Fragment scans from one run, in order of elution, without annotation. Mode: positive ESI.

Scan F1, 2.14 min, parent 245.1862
ProductMz | Abund
100.0848 | 11
129.1026 | 20
177.0087 | 12
209.1608 | 25
211.1304 | 8
213.0183 | 12
243.1816 | 5
245.1891 | 100

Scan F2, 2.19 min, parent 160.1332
ProductMz | Abund
86.0988 | 49
95.0827 | 17
98.0935 | 4
113.9625 | 16
160.1308 | 100

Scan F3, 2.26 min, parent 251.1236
ProductMz | Abund
137.1319 | 13
209.0300 | 3
223.1070 | 13
230.1942 | 4
232.2109 | 15
245.0952 | 17
251.1224 | 100

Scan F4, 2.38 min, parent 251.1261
ProductMz | Abund
120.0821 | 6
128.1116 | 10
178.0410 | 6
204.1290 | 5
220.8934 | 5
235.2055 | 18
246.9709 | 7
249.1781 | 7
251.1257 | 100

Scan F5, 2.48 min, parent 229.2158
ProductMz | Abund
86.0718 | 5
187.9247 | 8
193.0347 | 12
193.9001 | 13
194.0899 | 15
210.1894 | 16
211.1149 | 17
220.0500 | 10
226.0724 | 12
229.2135 | 100

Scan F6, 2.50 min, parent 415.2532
ProductMz | Abund
131.0715 | 12
133.0868 | 22
164.9362 | 20
175.0946 | 12
177.1147 | 27
183.0764 | 17
192.1138 | 6
202.0476 | 9
209.1910 | 10
221.1372 | 8
225.0994 | 9
233.1194 | 19
235.1091 | 9
257.1223 | 11
271.0475 | 8
281.0975 | 7
284.7199 | 7
284.9901 | 3
291.1579 | 6
295.1562 | 13
300.1107 | 12
305.1656 | 5
317.2076 | 8
331.1414 | 12
331.1710 | 14
353.1684 | 14
371.2242 | 9
380.2636 | 4
394.2017 | 10
399.2027 | 13
413.1795 | 9
413.2472 | 11
415.2589 | 100

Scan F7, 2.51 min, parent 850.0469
ProductMz | Abund
86.0959 | 5
155.0013 | 6
190.0980 | 4
216.9551 | 5
219.1018 | 5
225.9401 | 6
245.9420 | 11
251.2377 | 3
254.9673 | 7
256.9679 | 5
269.9383 | 6
270.9432 | 5
272.0613 | 6
283.1576 | 5
301.0970 | 4
317.1428 | 4
317.9384 | 4
319.9234 | 3
391.9356 | 3
411.9260 | 3
427.0456 | 4
431.9374 | 6
451.9433 | 4
482.9952 | 5
520.1740 | 3
563.9604 | 5
605.2183 | 5
635.9695 | 4
655.9761 | 12
675.9911 | 13
695.9805 | 6
808.0060 | 100
808.4419 | 4
808.9960 | 26
810.0499 | 6
850.0510 | 38

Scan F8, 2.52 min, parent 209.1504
ProductMz | Abund
99.0597 | 100
113.0968 | 52
119.9744 | 44
125.9853 | 86
163.1112 | 15
173.0984 | 46
209.1464 | 59

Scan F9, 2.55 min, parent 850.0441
ProductMz | Abund
225.9352 | 3
228.9118 | 3
228.9279 | 2
236.9645 | 3
244.9447 | 3
245.8992 | 3
250.9115 | 3
264.1470 | 3
268.9154 | 2
303.0922 | 4
305.0620 | 2
319.9344 | 5
321.2097 | 3
340.9318 | 3
355.9639 | 3
367.9787 | 3
390.0843 | 3
399.1122 | 3
429.9470 | 4
452.9511 | 3
454.9424 | 3
483.1872 | 4
507.2634 | 4
543.9587 | 3
563.9541 | 5
563.9916 | 4
584.9684 | 2
642.3178 | 3
655.9812 | 3
675.9783 | 11
679.0106 | 3
793.2853 | 2
807.8410 | 3
808.0056 | 100
808.9971 | 9
850.0466 | 28

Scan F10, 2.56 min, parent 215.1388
ProductMz | Abund
131.0468 | 14
137.0954 | 52
154.1233 | 100
162.0894 | 12
171.1070 | 11
172.1353 | 96
172.7998 | 7
173.1336 | 10
175.1167 | 14
177.1583 | 16
192.9977 | 6
197.1307 | 44
198.1284 | 15
205.0106 | 17
215.1421 | 67

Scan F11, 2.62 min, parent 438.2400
ProductMz | Abund
159.0970 | 14
161.0512 | 25
201.1210 | 15
202.1283 | 25
215.0921 | 22
227.7695 | 13
229.1128 | 27
267.1549 | 20
277.1022 | 22
279.1404 | 32
295.7513 | 14
298.1422 | 20
305.0869 | 20
315.0661 | 6
328.1662 | 18
376.2188 | 6
379.1301 | 14
395.1298 | 13
413.0926 | 13
414.2783 | 23
419.2192 | 18
422.2105 | 14
435.3326 | 8
438.2358 | 100

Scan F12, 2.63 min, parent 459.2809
ProductMz | Abund
87.0290 | 17
132.0806 | 14
133.0871 | 61
136.0738 | 13
159.1048 | 11
162.1230 | 17
167.0651 | 10
177.1087 | 26
200.1298 | 13
221.1429 | 13
223.2154 | 12
227.1359 | 13
229.2724 | 6
232.0913 | 15
235.1198 | 29
237.1414 | 13
239.1568 | 11
249.0676 | 12
249.1113 | 13
254.9698 | 7
263.0998 | 13
265.1605 | 15
277.1067 | 11
285.1817 | 9
294.1507 | 7
300.1076 | 10
327.1951 | 34
329.1461 | 10
333.0891 | 12
371.2232 | 8
379.1851 | 8
398.2439 | 7
415.2598 | 8
443.2163 | 20
444.1691 | 3
459.2839 | 100

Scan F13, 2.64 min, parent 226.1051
ProductMz | Abund
83.0836 | 8
95.0814 | 7
99.0395 | 10
101.0627 | 9
111.1156 | 11
113.0243 | 8
121.1023 | 9
127.1168 | 8
149.0991 | 12
151.1495 | 10
163.1434 | 5
191.1365 | 8
191.1723 | 13
209.1529 | 8
209.1884 | 8
226.1029 | 100

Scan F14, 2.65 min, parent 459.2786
ProductMz | Abund
89.0580 | 6
131.0696 | 8
132.1047 | 7
133.0849 | 13
170.0518 | 3
176.1047 | 7
177.1125 | 31
178.0806 | 6
195.0927 | 6
205.1083 | 4
229.0979 | 4
229.1524 | 5
231.1628 | 7
250.0818 | 4
265.1613 | 9
272.1564 | 6
282.2222 | 4
283.1447 | 5
283.1771 | 4
294.1825 | 6
307.1417 | 6
309.1855 | 16
310.0830 | 5
327.1915 | 4
329.1404 | 3
330.1756 | 8
365.1523 | 7
372.2239 | 4
387.2381 | 4
415.1472 | 5
415.2569 | 7
416.1519 | 6
438.9471 | 4
443.2291 | 7
457.2033 | 9
459.2739 | 100

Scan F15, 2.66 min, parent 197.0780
ProductMz | Abund
95.0895 | 14
174.9737 | 17
179.1085 | 12
197.0804 | 100

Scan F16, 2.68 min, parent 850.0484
ProductMz | Abund
165.9459 | 4
201.0078 | 4
217.0459 | 4
221.0967 | 4
227.9278 | 4
230.0214 | 3
230.1177 | 4
232.9169 | 5
237.9714 | 6
245.0128 | 3
245.9372 | 4
270.9296 | 6
285.1453 | 4
310.1075 | 3
319.9359 | 8
320.9182 | 4
349.9713 | 4
357.1079 | 5
391.9510 | 4
411.9427 | 4
424.1409 | 4
431.9504 | 6
443.1654 | 4
451.9439 | 4
503.2753 | 5
543.9817 | 4
559.1712 | 4
607.1418 | 4
655.9767 | 5
675.9739 | 16
676.9996 | 3
695.9756 | 4
757.0797 | 4
808.0036 | 100
809.0144 | 23
850.0479 | 37

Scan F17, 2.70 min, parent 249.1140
ProductMz | Abund
97.0626 | 7
129.0693 | 6
161.0558 | 5
167.0736 | 5
183.0452 | 8
187.0778 | 7
189.0484 | 7
192.0804 | 7
200.0857 | 6
204.0792 | 12
215.1350 | 5
216.0749 | 8
217.0848 | 7
221.1177 | 5
227.1012 | 11
231.1219 | 7
232.1931 | 1
233.0697 | 8
234.1257 | 3
249.1107 | 100

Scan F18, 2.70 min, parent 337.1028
ProductMz | Abund
97.0634 | 8
98.0668 | 7
151.0860 | 9
177.1081 | 9
229.1827 | 8
236.1312 | 8
254.1603 | 9
276.0585 | 8
277.0350 | 9
277.1412 | 6
296.0851 | 11
299.2119 | 7
302.1731 | 8
324.1393 | 8
335.1604 | 27
335.2170 | 9
335.2382 | 9
337.1063 | 100

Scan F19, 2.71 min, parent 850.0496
ProductMz | Abund
228.9152 | 8
243.9375 | 4
245.9346 | 4
246.9243 | 7
250.9037 | 5
264.9314 | 5
267.0070 | 4
271.9352 | 5
283.0854 | 5
299.1707 | 4
299.9254 | 7
315.0784 | 5
344.9445 | 5
348.9833 | 4
350.1034 | 4
409.9410 | 6
411.0925 | 4
431.9377 | 8
452.9418 | 11
460.9819 | 5
497.0830 | 4
498.1753 | 4
543.9606 | 14
549.1341 | 4
563.9562 | 7
605.2282 | 10
675.9689 | 16
686.3045 | 4
692.0895 | 5
696.0190 | 4
787.9958 | 4
807.8491 | 6
808.0052 | 100
809.0117 | 26
810.0229 | 4
850.0523 | 56

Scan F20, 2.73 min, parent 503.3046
ProductMz | Abund
131.0672 | 17
133.0839 | 63
153.0519 | 11
167.0370 | 12
177.1108 | 28
183.1505 | 14
185.0915 | 17
201.0992 | 14
219.1368 | 15
221.1390 | 10
223.1685 | 13
248.0843 | 13
249.1769 | 12
251.1219 | 13
254.1534 | 9
264.8913 | 14
265.1545 | 12
267.1199 | 15
275.0867 | 12
283.1750 | 10
286.2147 | 15
287.1003 | 17
290.1256 | 26
297.1567 | 13
311.1995 | 15
316.2197 | 9
321.1645 | 14
331.1866 | 14
364.1497 | 10
369.2148 | 11
459.2753 | 26
465.1525 | 10
486.2422 | 12
488.2597 | 9
501.3091 | 11
503.2990 | 100

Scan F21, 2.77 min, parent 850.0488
ProductMz | Abund
138.0489 | 3
216.9495 | 4
234.9585 | 3
236.9617 | 4
248.9294 | 4
249.8904 | 3
254.9636 | 3
256.1878 | 4
259.9460 | 4
267.0238 | 3
267.1301 | 3
277.1163 | 3
277.9555 | 3
339.9412 | 4
358.9329 | 4
365.1289 | 3
365.1757 | 3
365.2118 | 4
441.0089 | 3
451.9616 | 3
451.9877 | 6
469.9742 | 4
523.9503 | 4
543.9559 | 6
563.9674 | 10
573.1467 | 3
584.9498 | 4
635.9958 | 5
656.4471 | 3
669.2968 | 3
675.9821 | 7
709.0709 | 3
807.9990 | 100
809.0031 | 20
810.0292 | 4
850.0483 | 36

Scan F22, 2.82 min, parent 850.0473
ProductMz | Abund
161.0957 | 3
181.0460 | 3
226.9132 | 3
230.9199 | 3
236.9713 | 3
240.1533 | 3
245.9292 | 3
249.0795 | 4
272.9932 | 3
281.1718 | 3
299.9303 | 9
308.1882 | 3
319.9399 | 10
320.9204 | 3
323.1072 | 4
339.9593 | 3
348.9634 | 5
368.2199 | 3
369.2269 | 4
449.9529 | 5
451.9680 | 3
471.1309 | 3
471.9689 | 3
505.1143 | 6
534.1880 | 3
543.9559 | 4
563.9653 | 5
564.9580 | 4
566.9774 | 4
616.1380 | 3
675.9865 | 19
676.9803 | 3
808.0012 | 100
809.0073 | 16
829.8163 | 3
850.0523 | 31

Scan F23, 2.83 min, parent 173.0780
ProductMz | Abund
128.1394 | 21
163.0025 | 20
173.0789 | 100

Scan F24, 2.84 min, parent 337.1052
ProductMz | Abund
84.0808 | 8
149.0521 | 4
151.0946 | 15
173.0550 | 12
197.0073 | 7
205.0997 | 8
224.1696 | 9
230.0714 | 13
238.0759 | 8
250.1081 | 8
283.1668 | 8
290.1712 | 4
308.1456 | 13
311.1844 | 7
314.0619 | 8
317.1691 | 8
317.2070 | 15
319.1686 | 13
321.1810 | 12
321.2480 | 11
333.1783 | 13
335.1681 | 5
335.2409 | 11
337.1043 | 100

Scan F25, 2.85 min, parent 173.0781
ProductMz | Abund
101.0309 | 10
112.9536 | 11
114.0886 | 13
132.0011 | 9
150.0018 | 8
150.0200 | 11
173.0781 | 100

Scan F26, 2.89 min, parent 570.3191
ProductMz | Abund
99.0590 | 10
102.0530 | 15
120.9894 | 8
133.1029 | 8
151.0345 | 7
159.0788 | 9
168.0685 | 8
181.0479 | 9
201.1280 | 12
219.1102 | 9
221.1099 | 9
224.9110 | 11
225.0954 | 7
237.1224 | 10
247.1167 | 11
249.1154 | 41
252.1314 | 11
266.1233 | 8
267.1194 | 14
268.1221 | 8
291.1190 | 7
293.1697 | 9
295.1431 | 7
301.0964 | 7
305.1656 | 11
308.1454 | 7
331.1407 | 7
343.1027 | 9
352.1281 | 8
361.1690 | 13
387.1002 | 7
387.1529 | 9
526.2563 | 8
535.3936 | 12
537.1788 | 8
570.3146 | 100

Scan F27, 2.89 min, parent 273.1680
ProductMz | Abund
118.0862 | 7
133.0860 | 11
137.0528 | 11
138.9814 | 6
197.0119 | 8
209.1783 | 8
255.0923 | 9
273.1644 | 100

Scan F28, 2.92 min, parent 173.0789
ProductMz | Abund
149.9351 | 5
155.1129 | 24
173.0767 | 100

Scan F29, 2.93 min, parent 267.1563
ProductMz | Abund
93.0729 | 1
99.0416 | 1
123.1206 | 1
145.0972 | 1
153.0929 | 1
171.1231 | 1
171.1436 | 1
173.0933 | 1
174.0673 | 1
207.1333 | 1
211.1260 | 1
213.1295 | 1
218.0824 | 1
223.1238 | 1
231.1347 | 1
231.2104 | 1
235.1275 | 2
235.1983 | 1
249.1137 | 18
249.1790 | 1
250.1166 | 3
251.1792 | 1
255.2342 | 1
265.1451 | 1
267.1559 | 100

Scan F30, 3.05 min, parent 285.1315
ProductMz | Abund
99.0405 | 19
112.0384 | 17
126.0656 | 29
156.0733 | 32
157.1261 | 16
183.1045 | 43
185.1582 | 14
202.1117 | 27
222.1111 | 29
225.2166 | 37
237.2209 | 10
243.2349 | 100
244.2340 | 23
250.1208 | 15
250.1563 | 18
251.1275 | 20
267.1439 | 30
267.1758 | 19
283.1631 | 23
283.2977 | 27

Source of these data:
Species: Homo sapiens
MS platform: maXis
Preparation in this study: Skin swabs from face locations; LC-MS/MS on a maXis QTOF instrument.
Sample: time: day 14, 88 hours after use; material: facial skin swab; treatment: Colgate facial cleanser
Study: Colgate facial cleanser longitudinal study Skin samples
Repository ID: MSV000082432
